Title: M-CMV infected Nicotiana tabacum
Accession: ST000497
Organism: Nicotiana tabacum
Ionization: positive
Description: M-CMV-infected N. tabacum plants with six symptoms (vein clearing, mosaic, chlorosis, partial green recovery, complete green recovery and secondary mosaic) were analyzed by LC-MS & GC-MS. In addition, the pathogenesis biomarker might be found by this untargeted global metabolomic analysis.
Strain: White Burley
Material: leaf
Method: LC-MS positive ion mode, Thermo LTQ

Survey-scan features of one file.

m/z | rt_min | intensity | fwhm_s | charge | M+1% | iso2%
202.0 | 2.78 | 1.0e7 | 2 | 1 | 11 | 1
398.9 | 2.78 | 1.3e6 | 2 | - | - | -
400.1 | 2.78 | 6.0e5 | 2 | - | - | -
222.0 | 2.78 | 1.6e5 | 3 | 1 | 20 | -
272.9 | 2.78 | 1.3e5 | 2 | - | - | -
231.6 | 2.78 | 1.2e5 | 1 | - | - | -
851.8 | 2.78 | 7.4e4 | 2 | - | - | -
274.9 | 2.78 | 7.3e4 | 2 | 1 | 13 | -
224.1 | 2.79 | 7.4e4 | 3 | - | - | -
430.4 | 2.82 | 8.1e4 | 2 | 1 | 30 | 17
169.1 | 2.83 | 2.4e5 | 3 | - | - | -
370.1 | 2.83 | 1.1e5 | 2 | 1 | 24 | -
406.1 | 2.83 | 7.8e4 | 2 | 1 | 28 | 11
252.0 | 2.85 | 9.0e4 | 2 | 1 | 23 | -
257.2 | 2.85 | 7.1e4 | 2 | 1 | 20 | -
420.3 | 2.86 | 1.1e5 | 2 | 1 | 28 | 7
288.1 | 2.88 | 6.3e5 | 2 | 1 | 14 | 3
293.1 | 2.88 | 1.0e5 | 2 | 1 | 26 | -
105.3 | 2.88 | 7.8e4 | 7 | - | - | -
219.2 | 2.89 | 1.9e5 | 2 | 1 | 20 | 8
388.3 | 2.89 | 9.5e4 | 2 | 1 | 38 | 25
312.1 | 2.91 | 1.2e5 | 2 | - | - | -
700.1 | 2.91 | 1.2e5 | 2 | 1 | 41 | -
217.2 | 2.92 | 1.9e5 | 2 | 1 | 21 | -
404.1 | 2.95 | 7.5e4 | 2 | - | - | -
377.2 | 2.96 | 1.7e5 | 2 | 1 | 24 | -
244.1 | 2.99 | 9.7e6 | 2 | 1 | 14 | -
246.0 | 2.99 | 8.5e6 | 2 | 1 | 10 | 1
488.8 | 2.99 | 4.7e5 | 2 | 1 | 31 | -
486.8 | 2.99 | 2.5e5 | 2 | 1 | 41 | -
490.8 | 2.99 | 2.5e5 | 2 | 1 | 18 | -
266.1 | 2.99 | 9.8e4 | 2 | 1 | 18 | -
268.0 | 2.99 | 9.7e4 | 2 | 1 | 14 | -
521.8 | 2.99 | 8.0e4 | 3 | - | - | -
95.6 | 3.02 | 2.7e5 | 14 | - | - | -
280.1 | 3.02 | 1.0e5 | 12 | 1 | 21 | 14
197.1 | 3.03 | 6.3e5 | 2 | - | - | -
198.1 | 3.03 | 1.8e5 | 3 | - | - | -
214.0 | 3.03 | 1.2e5 | 3 | - | - | -
219.1 | 3.03 | 9.9e4 | 2 | - | - | -
196.0 | 3.04 | 7.1e5 | 2 | - | - | -
218.2 | 3.04 | 9.1e4 | 2 | - | - | -
432.4 | 3.04 | 7.8e4 | 2 | 1 | 28 | -
195.2 | 3.04 | 9.9e4 | 3 | - | - | -
213.0 | 3.04 | 7.5e4 | 3 | - | - | -
406.1 | 3.05 | 3.0e5 | 2 | 1 | 21 | 6
411.4 | 3.05 | 1.0e5 | 2 | 1 | 26 | -
96.0 | 3.07 | 9.0e5 | 13 | - | - | -
162.1 | 3.08 | 7.1e4 | 2 | - | - | -
201.1 | 3.14 | 1.1e5 | 2 | - | - | -
267.8 | 3.14 | 7.1e4 | 2 | - | - | -
163.1 | 3.16 | 5.1e5 | 26 | 1 | 16 | -
102.0 | 3.16 | 1.5e5 | 49 | - | - | -
537.1 | 3.16 | 1.4e5 | 2 | 1 | 31 | 9
304.1 | 3.16 | 1.2e5 | 54 | - | - | -
476.4 | 3.16 | 8.6e4 | 2 | 1 | 19 | 10
356.0 | 3.16 | 7.4e4 | 2 | 1 | 20 | 12
238.2 | 3.17 | 1.5e5 | 2 | - | - | -
193.1 | 3.19 | 8.4e4 | 2 | - | - | -
96.0 | 3.20 | 6.4e5 | 3 | - | - | -
234.1 | 3.22 | 8.0e6 | 2 | 1 | 10 | 2
217.1 | 3.22 | 1.2e6 | 2 | 1 | 10 | -
455.1 | 3.22 | 6.7e5 | 2 | 1 | 18 | 5
239.1 | 3.22 | 4.0e5 | 3 | 1 | 11 | -
449.7 | 3.22 | 3.6e5 | 2 | 1 | 17 | 5
704.2 | 3.22 | 1.8e5 | 2 | 1 | 26 | -
139.1 | 3.22 | 9.2e4 | 2 | - | - | -
188.1 | 3.25 | 1.2e5 | 2 | - | - | -
266.1 | 3.26 | 2.8e5 | 2 | 1 | 13 | -
236.1 | 3.29 | 1.3e6 | 2 | 1 | 9 | 2
241.1 | 3.30 | 1.5e5 | 2 | 1 | 14 | -
374.3 | 3.32 | 8.3e4 | 2 | 1 | 18 | -
321.0 | 3.33 | 1.3e5 | 2 | 1 | 18 | -
338.0 | 3.33 | 7.7e4 | 2 | 1 | 17 | 9
302.2 | 3.34 | 7.9e4 | 2 | - | - | -
704.2 | 3.35 | 1.6e5 | 2 | 1 | 34 | 13
239.2 | 3.35 | 9.2e4 | 2 | - | - | -
321.1 | 3.39 | 1.1e5 | 2 | 1 | 22 | -
473.5 | 3.42 | 2.3e5 | 2 | 1 | 29 | 6
96.7 | 3.44 | 3.7e6 | 197 | - | - | -
151.0 | 3.44 | 1.6e6 | 2 | 1 | 17 | 2
150.2 | 3.45 | 1.1e5 | 3 | - | - | -
95.7 | 3.46 | 5.0e5 | 5 | - | - | -
389.3 | 3.55 | 8.1e5 | 2 | - | - | -
390.4 | 3.55 | 4.8e5 | 2 | 1 | 36 | 8
218.2 | 3.58 | 7.5e5 | 2 | 1 | 15 | 4
166.2 | 3.58 | 7.8e4 | 2 | - | - | -
199.0 | 3.59 | 6.7e6 | 2 | 1 | 14 | 2
182.2 | 3.59 | 1.7e6 | 2 | 1 | 16 | 3
204.1 | 3.59 | 1.1e6 | 2 | 1 | 15 | -
362.0 | 3.59 | 1.3e5 | 2 | 1 | 21 | -
376.1 | 3.59 | 9.1e4 | 4 | - | - | -
198.0 | 3.60 | 2.3e7 | 2 | - | - | -
181.2 | 3.60 | 6.5e6 | 2 | - | - | -
203.1 | 3.60 | 3.7e6 | 2 | - | - | -
197.3 | 3.60 | 3.3e6 | 4 | - | - | -
180.2 | 3.60 | 1.1e6 | 2 | - | - | -
377.7 | 3.60 | 1.0e6 | 2 | 1 | 33 | 9
383.0 | 3.60 | 8.5e5 | 2 | 1 | 40 | 16
135.1 | 3.60 | 7.0e5 | 4 | - | - | -
136.1 | 3.60 | 2.0e5 | 4 | 1 | 13 | -
475.4 | 3.60 | 9.1e4 | 2 | 1 | 33 | 13
315.1 | 3.60 | 8.7e4 | 2 | - | - | -
375.7 | 3.60 | 8.3e4 | 3 | - | - | -
596.0 | 3.60 | 8.2e4 | 2 | - | - | -
594.3 | 3.60 | 7.9e4 | 3 | - | - | -
202.2 | 3.61 | 3.7e5 | 2 | - | - | -
151.1 | 3.61 | 2.4e5 | 5 | - | - | -
382.3 | 3.61 | 1.8e5 | 3 | - | - | -
179.2 | 3.61 | 1.4e5 | 2 | - | - | -
361.1 | 3.61 | 9.9e4 | 2 | - | - | -
360.3 | 3.61 | 7.5e4 | 2 | - | - | -
579.1 | 3.61 | 7.4e4 | 3 | 1 | 41 | 30
611.1 | 3.62 | 8.8e4 | 3 | 1 | 60 | -
446.0 | 3.62 | 7.4e4 | 3 | - | - | -
196.1 | 3.62 | 2.3e5 | 4 | - | - | -
134.2 | 3.62 | 8.3e4 | 2 | - | - | -
262.3 | 3.64 | 3.2e5 | 2 | 1 | 20 | 5
105.8 | 3.65 | 1.1e5 | 83 | - | - | -
116.0 | 3.65 | 8.3e4 | 27 | - | - | -
322.2 | 3.66 | 9.2e4 | 2 | 1 | 20 | 14
84.0 | 3.72 | 9.1e4 | 60 | - | - | -
95.6 | 3.74 | 4.1e5 | 8 | - | - | -
371.0 | 3.74 | 2.2e5 | 2 | 1 | 17 | -
393.4 | 3.75 | 1.0e5 | 2 | 1 | 30 | 15
96.0 | 3.76 | 9.7e5 | 4 | - | - | -
522.4 | 3.77 | 3.9e5 | 2 | - | - | -
523.4 | 3.77 | 3.2e5 | 2 | 1 | 48 | 12
521.5 | 3.77 | 9.4e4 | 2 | - | - | -
280.1 | 3.80 | 1.2e5 | 4 | 1 | 16 | -
316.0 | 3.82 | 1.3e5 | 2 | 1 | 29 | 10
168.0 | 3.82 | 7.7e4 | 3 | - | - | -
150.1 | 3.83 | 9.5e5 | 2 | - | - | -
151.1 | 3.83 | 2.7e5 | 2 | - | - | -
181.9 | 3.83 | 2.1e5 | 2 | - | - | -
167.0 | 3.83 | 1.7e5 | 2 | - | - | -
299.0 | 3.83 | 9.6e4 | 2 | - | - | -
172.1 | 3.83 | 8.5e4 | 2 | - | - | -
180.1 | 3.84 | 3.1e5 | 3 | - | - | -
378.1 | 3.86 | 8.3e4 | 2 | 1 | 37 | 12
254.1 | 3.87 | 1.6e5 | 2 | 1 | 17 | -
473.9 | 3.90 | 2.0e5 | 2 | 1 | 24 | -
457.1 | 3.90 | 1.3e5 | 2 | 1 | 19 | 6
194.1 | 3.92 | 3.4e5 | 2 | - | - | -
228.0 | 3.92 | 3.1e5 | 2 | 1 | 13 | -
233.1 | 3.93 | 1.4e5 | 2 | - | - | -
206.1 | 3.96 | 1.3e5 | 2 | 1 | 17 | -
96.1 | 3.98 | 8.1e5 | 2 | - | - | -
302.2 | 3.99 | 1.7e5 | 2 | - | - | -
325.3 | 3.99 | 1.1e5 | 2 | - | - | -
321.0 | 3.99 | 7.6e4 | 2 | 1 | 32 | -
303.3 | 3.99 | 7.5e4 | 2 | - | - | -
604.1 | 3.99 | 7.1e4 | 2 | 1 | 47 | 18
319.0 | 4.00 | 4.7e5 | 2 | - | - | -
301.3 | 4.00 | 2.2e5 | 2 | - | - | -
324.3 | 4.00 | 1.9e5 | 2 | - | - | -
320.1 | 4.00 | 1.9e5 | 2 | - | - | -
625.2 | 4.00 | 9.6e4 | 2 | - | - | -
626.1 | 4.00 | 9.2e4 | 2 | - | - | -
318.4 | 4.00 | 8.2e4 | 3 | - | - | -
172.2 | 4.01 | 1.4e5 | 3 | - | - | -
221.4 | 4.01 | 7.9e4 | 3 | - | - | -
222.0 | 4.02 | 4.6e5 | 2 | 1 | 12 | 16
190.1 | 4.02 | 3.8e5 | 2 | 1 | 12 | -
227.1 | 4.02 | 1.9e5 | 2 | - | - | -
173.0 | 4.02 | 1.4e5 | 2 | - | - | -
204.1 | 4.02 | 1.2e5 | 3 | - | - | -
95.6 | 4.02 | 4.6e5 | 8 | - | - | -
195.1 | 4.02 | 1.0e5 | 4 | - | - | -
96.0 | 4.15 | 8.5e5 | 7 | - | - | -
294.1 | 4.18 | 1.8e5 | 2 | 1 | 21 | -
348.2 | 4.19 | 9.8e4 | 2 | 1 | 21 | -
278.3 | 4.19 | 1.2e7 | 2 | 1 | 23 | 3
591.2 | 4.19 | 2.3e5 | 2 | 1 | 53 | -
342.2 | 4.22 | 1.5e5 | 2 | 1 | 29 | -
212.1 | 4.22 | 1.6e6 | 2 | - | - | -
213.0 | 4.22 | 4.8e5 | 2 | 1 | 14 | 3
195.1 | 4.22 | 2.5e5 | 2 | - | - | -
211.3 | 4.22 | 2.1e5 | 2 | - | - | -
217.1 | 4.22 | 7.5e4 | 3 | - | - | -
96.0 | 4.26 | 9.6e5 | 7 | - | - | -
450.3 | 4.29 | 1.0e6 | 2 | 1 | 24 | 6
455.4 | 4.29 | 7.5e5 | 2 | 1 | 22 | 4
246.3 | 4.32 | 4.5e5 | 2 | 1 | 13 | 3
290.4 | 4.34 | 1.8e5 | 2 | 1 | 25 | -
359.3 | 4.34 | 1.1e5 | 2 | 1 | 35 | -
96.0 | 4.36 | 8.8e5 | 2 | - | - | -
372.1 | 4.36 | 7.6e4 | 2 | 1 | 25 | 12
95.6 | 4.43 | 3.0e5 | 13 | - | - | -
93.0 | 4.46 | 1.3e5 | 147 | - | - | -
347.3 | 4.52 | 1.0e5 | 2 | - | - | -
523.4 | 4.53 | 7.4e4 | 2 | - | - | -
96.1 | 4.54 | 1.2e6 | 9 | - | - | -
403.3 | 4.54 | 1.3e5 | 2 | 1 | 27 | 8
374.1 | 4.55 | 9.6e4 | 2 | 1 | 21 | -
420.3 | 4.55 | 7.3e4 | 1 | 1 | 34 | 11
97.8 | 4.57 | 1.4e5 | 185 | - | - | -
470.3 | 4.57 | 2.3e6 | 2 | 1 | 25 | 5
475.3 | 4.57 | 7.4e5 | 2 | 1 | 27 | 8
926.6 | 4.57 | 1.3e5 | 2 | 1 | 26 | -
453.4 | 4.57 | 9.8e4 | 2 | 1 | 24 | 14
394.2 | 4.58 | 6.2e5 | 2 | 1 | 27 | 5
399.4 | 4.58 | 2.5e5 | 2 | 1 | 25 | 5
293.3 | 4.59 | 9.9e4 | 2 | 1 | 22 | -
288.1 | 4.60 | 1.9e5 | 2 | 1 | 22 | 23
226.1 | 4.62 | 8.4e6 | 2 | - | - | -
227.0 | 4.62 | 3.1e6 | 2 | 1 | 16 | 2
225.5 | 4.62 | 3.0e6 | 3 | - | - | -
209.2 | 4.62 | 1.4e6 | 2 | - | - | -
433.7 | 4.62 | 6.5e5 | 2 | 1 | 46 | 12
231.1 | 4.62 | 5.4e5 | 2 | - | - | -
208.2 | 4.62 | 4.9e5 | 2 | - | - | -
210.2 | 4.62 | 4.3e5 | 2 | 1 | 13 | -
232.1 | 4.62 | 1.6e5 | 2 | 1 | 20 | -
439.1 | 4.62 | 1.1e5 | 2 | - | - | -
440.1 | 4.62 | 7.2e4 | 2 | 1 | 32 | 20
432.9 | 4.63 | 1.7e5 | 2 | - | - | -
490.1 | 4.64 | 1.0e6 | 2 | 1 | 24 | 5
495.3 | 4.64 | 2.0e5 | 2 | 1 | 21 | 6
389.3 | 4.64 | 1.2e5 | 2 | - | - | -
390.2 | 4.64 | 1.1e5 | 2 | - | - | -
502.2 | 4.66 | 8.9e4 | 2 | - | - | -
256.1 | 4.66 | 7.5e4 | 3 | - | - | -
331.1 | 4.67 | 8.7e5 | 2 | - | - | -
332.1 | 4.67 | 5.0e5 | 2 | 1 | 27 | 6
314.2 | 4.67 | 3.0e5 | 2 | - | - | -
315.2 | 4.67 | 1.9e5 | 2 | 1 | 34 | -
336.3 | 4.67 | 1.8e5 | 2 | - | - | -
337.4 | 4.67 | 1.2e5 | 2 | 1 | 37 | -
269.3 | 4.67 | 1.1e5 | 2 | 1 | 30 | -
313.4 | 4.67 | 7.6e4 | 1 | - | - | -
426.3 | 4.67 | 7.5e4 | 3 | 1 | 28 | 9
268.3 | 4.68 | 1.9e5 | 3 | - | - | -
223.1 | 4.73 | 7.5e4 | 2 | - | - | -
502.1 | 4.74 | 1.4e5 | 3 | 1 | 28 | -
507.5 | 4.75 | 8.6e4 | 2 | 1 | 30 | -
805.4 | 4.76 | 2.2e5 | 2 | 1 | 47 | 12
216.0 | 4.77 | 4.2e5 | 2 | 1 | 16 | 6
199.0 | 4.77 | 1.9e5 | 2 | - | - | -
221.1 | 4.77 | 9.0e4 | 2 | - | - | -
827.5 | 4.77 | 7.9e4 | 2 | 1 | 46 | 21
422.2 | 4.79 | 8.0e4 | 2 | 1 | 29 | 11
274.4 | 4.80 | 2.7e6 | 2 | 1 | 18 | 2
318.4 | 4.81 | 7.2e5 | 2 | 1 | 21 | 3
95.6 | 4.82 | 4.2e5 | 5 | - | - | -
362.4 | 4.82 | 1.3e5 | 2 | 1 | 23 | -
346.2 | 4.83 | 1.9e6 | 2 | 1 | 19 | 3
351.3 | 4.83 | 6.2e5 | 2 | 1 | 22 | -
158.2 | 4.83 | 2.6e5 | 2 | 1 | 14 | -
288.4 | 4.83 | 1.6e5 | 4 | - | - | -
673.6 | 4.83 | 1.1e5 | 2 | 1 | 54 | -
680.2 | 4.83 | 7.5e4 | 2 | 1 | 27 | 8
214.3 | 4.83 | 7.3e4 | 2 | - | - | -
230.3 | 4.85 | 3.5e5 | 2 | 1 | 20 | -
244.2 | 4.85 | 3.1e5 | 2 | - | - | -
240.1 | 4.85 | 1.2e5 | 2 | 1 | 18 | -
266.2 | 4.85 | 1.1e5 | 2 | 1 | 23 | 19
245.2 | 4.85 | 9.4e4 | 2 | 1 | 27 | -
186.2 | 4.88 | 1.1e6 | 2 | 1 | 13 | -
288.4 | 4.88 | 8.0e5 | 2 | 1 | 18 | 16
228.2 | 4.88 | 3.3e5 | 2 | 1 | 15 | -
282.3 | 4.88 | 1.2e5 | 2 | 1 | 26 | -
95.6 | 4.90 | 3.7e5 | 5 | - | - | -
86.3 | 4.90 | 7.8e4 | 7 | - | - | -
244.3 | 4.91 | 1.4e5 | 2 | - | - | -
345.4 | 4.92 | 1.4e5 | 2 | - | - | -
287.3 | 4.92 | 1.1e5 | 2 | - | - | -
339.6 | 4.92 | 8.5e4 | 4 | - | - | -
288.4 | 4.92 | 2.5e6 | 2 | 1 | 19 | 3
340.2 | 4.92 | 9.9e4 | 2 | 1 | 25 | -
393.4 | 4.94 | 2.9e5 | 3 | 1 | 24 | 9
244.3 | 4.94 | 1.9e5 | 2 | - | - | -
387.4 | 4.94 | 1.1e5 | 2 | - | - | -
291.3 | 4.94 | 8.7e4 | 2 | 1 | 25 | -
348.2 | 4.95 | 1.4e6 | 2 | 1 | 18 | 4
404.1 | 4.95 | 6.1e5 | 2 | 1 | 24 | 3
353.4 | 4.95 | 4.9e5 | 2 | 1 | 27 | 7
388.1 | 4.95 | 1.3e5 | 4 | 1 | 29 | 11
409.3 | 4.95 | 1.0e5 | 2 | 1 | 25 | -
213.1 | 4.95 | 7.1e4 | 2 | - | - | -
225.3 | 4.96 | 1.6e5 | 2 | - | - | -
371.3 | 4.96 | 1.3e5 | 2 | - | - | -
302.5 | 4.98 | 8.3e5 | 2 | 1 | 24 | -
346.5 | 4.98 | 3.2e5 | 2 | - | - | -
183.1 | 5.01 | 7.3e4 | 3 | - | - | -
316.4 | 5.03 | 2.4e6 | 2 | 1 | 22 | 6
244.0 | 5.03 | 8.4e4 | 2 | - | - | -
272.4 | 5.04 | 8.1e4 | 3 | - | - | -
356.1 | 5.04 | 3.3e5 | 3 | 1 | 23 | 6
361.4 | 5.04 | 2.6e5 | 3 | 1 | 30 | -
311.1 | 5.04 | 1.8e5 | 2 | - | - | -
360.2 | 5.05 | 2.9e5 | 2 | - | - | -
365.4 | 5.05 | 1.5e5 | 2 | 1 | 21 | -
355.5 | 5.06 | 7.8e4 | 4 | - | - | -
330.5 | 5.06 | 3.8e5 | 2 | - | - | -
328.2 | 5.06 | 3.5e5 | 2 | 1 | 20 | -
333.4 | 5.06 | 1.1e5 | 3 | - | - | -
284.5 | 5.06 | 1.0e5 | 2 | 1 | 32 | -
374.4 | 5.06 | 1.0e5 | 2 | - | - | -
432.0 | 5.06 | 7.5e4 | 3 | - | - | -
631.4 | 5.09 | 2.0e5 | 2 | 1 | 28 | -
626.2 | 5.09 | 1.6e5 | 2 | 1 | 31 | -
344.4 | 5.09 | 1.0e5 | 2 | - | - | -
381.4 | 5.10 | 9.7e4 | 3 | - | - | -
359.3 | 5.10 | 9.2e4 | 2 | - | - | -
105.7 | 5.10 | 9.0e4 | 3 | - | - | -
343.3 | 5.11 | 8.3e4 | 2 | - | - | -
362.3 | 5.11 | 1.2e5 | 2 | 1 | 26 | -
651.2 | 5.11 | 1.1e5 | 2 | - | - | -
331.4 | 5.11 | 9.5e4 | 3 | - | - | -
609.5 | 5.11 | 9.3e4 | 1 | 1 | 41 | 14
332.1 | 5.12 | 1.1e6 | 2 | 1 | 22 | 3
337.3 | 5.12 | 6.3e5 | 2 | - | - | -
358.6 | 5.12 | 9.4e4 | 2 | - | - | -
751.0 | 5.13 | 9.6e4 | 2 | 1 | 73 | -
851.2 | 5.13 | 7.6e4 | 2 | 1 | 66 | -
294.1 | 5.13 | 7.2e4 | 1 | - | - | -
432.1 | 5.13 | 1.8e6 | 2 | 1 | 27 | 5
96.1 | 5.13 | 7.4e5 | 3 | - | - | -
437.3 | 5.13 | 4.3e5 | 2 | 1 | 21 | 6
431.4 | 5.13 | 2.3e5 | 3 | - | - | -
248.0 | 5.13 | 1.6e5 | 2 | 1 | 22 | -
846.1 | 5.13 | 1.1e5 | 3 | - | - | -
338.2 | 5.14 | 2.0e5 | 3 | 1 | 23 | -
343.4 | 5.14 | 1.9e5 | 2 | - | - | -
303.3 | 5.14 | 1.7e5 | 2 | - | - | -
330.2 | 5.14 | 1.6e5 | 2 | - | - | -
234.0 | 5.14 | 1.1e5 | 2 | - | - | -
645.4 | 5.16 | 4.6e5 | 2 | 1 | 31 | 8
640.2 | 5.16 | 4.3e5 | 2 | 1 | 36 | 6
328.2 | 5.18 | 1.5e5 | 2 | 1 | 28 | -
345.4 | 5.18 | 1.5e5 | 2 | - | - | -
287.3 | 5.18 | 1.5e5 | 2 | - | - | -
95.6 | 5.19 | 3.1e5 | 6 | - | - | -
305.2 | 5.19 | 1.1e5 | 2 | 1 | 24 | -
404.1 | 5.19 | 9.3e4 | 2 | 1 | 19 | -
294.2 | 5.20 | 7.5e4 | 2 | - | - | -
244.0 | 5.20 | 4.3e5 | 3 | 1 | 18 | 5
687.5 | 5.20 | 1.5e5 | 2 | 1 | 35 | 15
249.2 | 5.20 | 7.8e4 | 3 | - | - | -
370.1 | 5.21 | 1.4e5 | 2 | 1 | 20 | -
591.5 | 5.22 | 3.1e5 | 2 | 1 | 41 | -
654.2 | 5.23 | 6.6e5 | 3 | 1 | 25 | 8
659.5 | 5.23 | 5.9e5 | 2 | 1 | 29 | 7
324.5 | 5.24 | 1.2e7 | 2 | 1 | 22 | 3
346.4 | 5.24 | 1.8e6 | 2 | 1 | 25 | 3
648.3 | 5.24 | 5.8e5 | 1 | - | - | -
377.8 | 5.24 | 2.9e5 | 1 | 1 | 11 | -
323.6 | 5.25 | 2.9e6 | 2 | - | - | -
669.5 | 5.25 | 8.3e5 | 1 | 1 | 53 | 14
668.6 | 5.25 | 4.8e5 | 1 | - | - | -
345.5 | 5.25 | 3.3e5 | 2 | - | - | -
322.6 | 5.25 | 2.5e5 | 2 | - | - | -
645.2 | 5.25 | 1.5e5 | 1 | - | - | -
377.3 | 5.25 | 1.3e5 | 2 | - | - | -
330.3 | 5.25 | 1.0e5 | 2 | - | - | -
376.3 | 5.25 | 7.1e4 | 2 | - | - | -
296.2 | 5.25 | 1.9e5 | 2 | 1 | 15 | -
235.2 | 5.26 | 1.2e5 | 2 | 1 | 23 | -
340.2 | 5.27 | 7.5e5 | 2 | 1 | 21 | 5
701.5 | 5.27 | 1.8e5 | 2 | 1 | 34 | 10
880.1 | 5.27 | 1.1e5 | 6 | - | - | -
666.3 | 5.27 | 7.3e4 | 2 | - | - | -
86.8 | 5.27 | 4.4e5 | 56 | - | - | -
249.3 | 5.27 | 1.6e5 | 1 | 1 | 18 | -
359.4 | 5.29 | 9.9e4 | 2 | - | - | -
360.1 | 5.29 | 1.2e6 | 2 | 1 | 20 | 4
365.3 | 5.29 | 4.7e5 | 2 | 1 | 25 | 7
706.9 | 5.29 | 1.4e5 | 3 | 1 | 48 | -
384.2 | 5.29 | 7.6e4 | 3 | 1 | 26 | 12
526.7 | 5.31 | 1.6e5 | 2 | 1 | 37 | -
279.2 | 5.32 | 5.2e6 | 3 | 1 | 18 | 2
301.2 | 5.32 | 1.1e6 | 3 | 1 | 17 | -
574.7 | 5.32 | 2.6e5 | 3 | 1 | 17 | 4
578.3 | 5.32 | 2.4e5 | 1 | - | - | -
571.6 | 5.32 | 1.3e5 | 2 | - | - | -
294.3 | 5.32 | 1.1e5 | 2 | - | - | -
295.0 | 5.32 | 1.1e5 | 2 | - | - | -
579.0 | 5.33 | 1.6e6 | 3 | 1 | 31 | 7
295.7 | 5.33 | 7.1e5 | 3 | 1 | 14 | -
509.5 | 5.33 | 1.7e5 | 2 | 1 | 31 | -
504.3 | 5.33 | 1.6e5 | 2 | 1 | 32 | 5
293.3 | 5.33 | 1.1e5 | 2 | - | - | -
329.4 | 5.34 | 1.4e5 | 3 | 1 | 29 | -
323.5 | 5.34 | 1.2e5 | 2 | - | - | -
306.1 | 5.34 | 8.8e4 | 2 | - | - | -
573.8 | 5.34 | 5.0e5 | 3 | - | - | -
271.2 | 5.34 | 2.2e5 | 2 | - | - | -
289.3 | 5.34 | 2.2e5 | 2 | - | - | -
96.1 | 5.35 | 6.0e5 | 3 | - | - | -
554.8 | 5.35 | 4.7e5 | 1 | 1 | 44 | -
399.3 | 5.36 | 1.3e5 | 2 | 1 | 26 | 9
306.1 | 5.39 | 5.3e5 | 2 | - | - | -
288.4 | 5.39 | 2.0e5 | 2 | - | - | -
879.8 | 5.39 | 7.5e4 | 5 | - | - | -
699.6 | 5.39 | 7.5e5 | 2 | 1 | 43 | -
694.2 | 5.39 | 4.2e5 | 2 | 1 | 36 | 12
310.3 | 5.39 | 9.9e4 | 2 | 1 | 32 | 21
289.4 | 5.41 | 2.3e6 | 2 | 1 | 31 | 5
635.2 | 5.41 | 8.8e5 | 2 | 1 | 36 | 10
